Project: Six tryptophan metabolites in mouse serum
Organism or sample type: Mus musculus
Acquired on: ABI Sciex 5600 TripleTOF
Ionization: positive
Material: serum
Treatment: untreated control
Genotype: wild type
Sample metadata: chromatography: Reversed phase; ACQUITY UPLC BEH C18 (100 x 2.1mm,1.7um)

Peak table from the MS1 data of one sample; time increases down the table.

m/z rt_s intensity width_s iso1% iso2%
110.0084 52 7.6e3 10 - -
147.1128 55 3.1e3 7 - -
158.9640 60 1.5e4 7 - -
80.9471 62 5.1e3 7 - -
203.0528 64 4.5e5 10 8 2
383.1171 64 2.0e5 10 14 -
104.1066 64 2.5e4 7 - -
175.1187 64 1.3e4 12 - -
169.0586 64 6.6e3 7 - -
430.6981 64 5.9e3 10 - -
490.6555 64 5.7e3 10 - -
202.4168 64 3.7e3 7 - -
198.8618 64 2.5e3 7 - -
257.1473 67 1.2e4 7 - -
140.0679 67 1.0e4 7 - -
97.0278 67 4.6e3 10 - -
127.0383 67 3.0e3 7 - -
427.0958 69 1.3e4 7 - -
116.0700 69 8.1e3 7 - -
449.0777 69 7.3e3 7 - -
493.0431 69 5.0e3 7 - -
471.0620 69 4.8e3 7 - -
515.0242 69 3.6e3 7 - -
298.1010 69 3.5e3 7 - -
499.0338 69 2.6e3 10 - -
144.1017 71 2.8e4 7 - -
197.0532 76 4.9e3 7 - -
157.0103 76 2.9e3 12 - -
323.0067 76 2.5e3 12 - -
118.0857 83 6.1e4 7 7 -
217.0679 83 3.3e4 7 - -
219.0977 83 6.5e3 7 - -
397.1321 83 2.3e3 24 - -
613.1597 86 2.0e5 7 29 16
307.0838 86 1.6e5 7 41 -
79.0206 86 5.2e4 10 - -
635.1413 86 4.5e4 7 27 16
182.0809 86 4.5e4 7 11 -
215.0163 86 1.7e4 12 6 -
150.0578 86 1.6e4 7 8 -
484.1169 86 1.5e4 10 24 11
556.1384 86 1.4e4 12 27 -
385.1288 86 1.1e4 7 - -
666.0714 86 1.1e4 7 49 23
133.0313 86 7.5e3 7 - -
158.1174 86 7.1e3 7 - -
278.5730 86 7.1e3 7 25 -
123.0450 86 6.0e3 7 - -
290.1352 86 6.0e3 19 - -
355.0710 86 5.2e3 7 20 -
130.0855 86 5.1e3 10 - -
304.1505 86 4.8e3 7 - -
437.9745 86 4.6e3 7 - -
651.1140 86 4.0e3 10 - -
262.1287 86 3.9e3 7 - -
298.5701 86 3.4e3 7 - -
538.1272 86 3.0e3 7 - -
755.0914 86 3.0e3 14 - -
275.5679 86 2.9e3 7 - -
578.1226 86 2.7e3 7 - -
344.1336 86 2.4e3 10 - -
153.0402 88 4.8e3 12 - -
382.0216 88 2.7e3 7 29 -
335.9786 90 5.7e3 12 23 -
233.9821 90 3.2e3 12 - -
711.1279 93 3.2e3 14 - -
202.1802 95 8.6e3 10 15 -
267.0590 95 6.3e3 10 11 -
455.0903 95 3.0e3 17 - -
229.1548 95 2.9e3 17 - -
182.0814 98 3.4e4 12 13 -
165.0545 98 1.6e4 12 - -
136.0757 98 1.2e4 10 - -
559.1520 98 1.2e4 7 20 -
291.0707 98 8.5e3 14 14 -
137.0454 98 7.5e3 12 11 -
123.0436 98 3.7e3 12 - -
269.0884 98 3.0e3 10 - -
147.0436 98 2.7e3 19 - -
307.0455 98 2.6e3 10 - -
171.1491 98 2.4e3 12 - -
248.1499 100 8.5e3 14 15 -
271.1407 100 7.6e3 12 - -
407.9998 102 1.3e4 12 20 -
101.0231 102 5.3e3 14 6 -
141.0158 102 3.0e3 14 - -
275.0078 102 2.7e3 19 - -
290.9801 105 3.4e3 12 16 -
289.9727 105 3.2e3 17 - -
267.1340 107 4.1e3 17 17 -
132.1016 133 4.8e4 26 8 1
86.0961 133 1.6e4 43 8 -
445.1854 136 2.8e3 10 28 -
160.0754 147 3.1e4 17 11 -
218.1387 150 3.8e4 7 12 -
177.1021 150 3.7e3 19 - -
294.1550 152 1.5e4 10 - -
276.1443 152 6.3e3 10 14 -
339.1556 152 4.0e3 10 - -
359.1034 159 2.8e3 7 - -
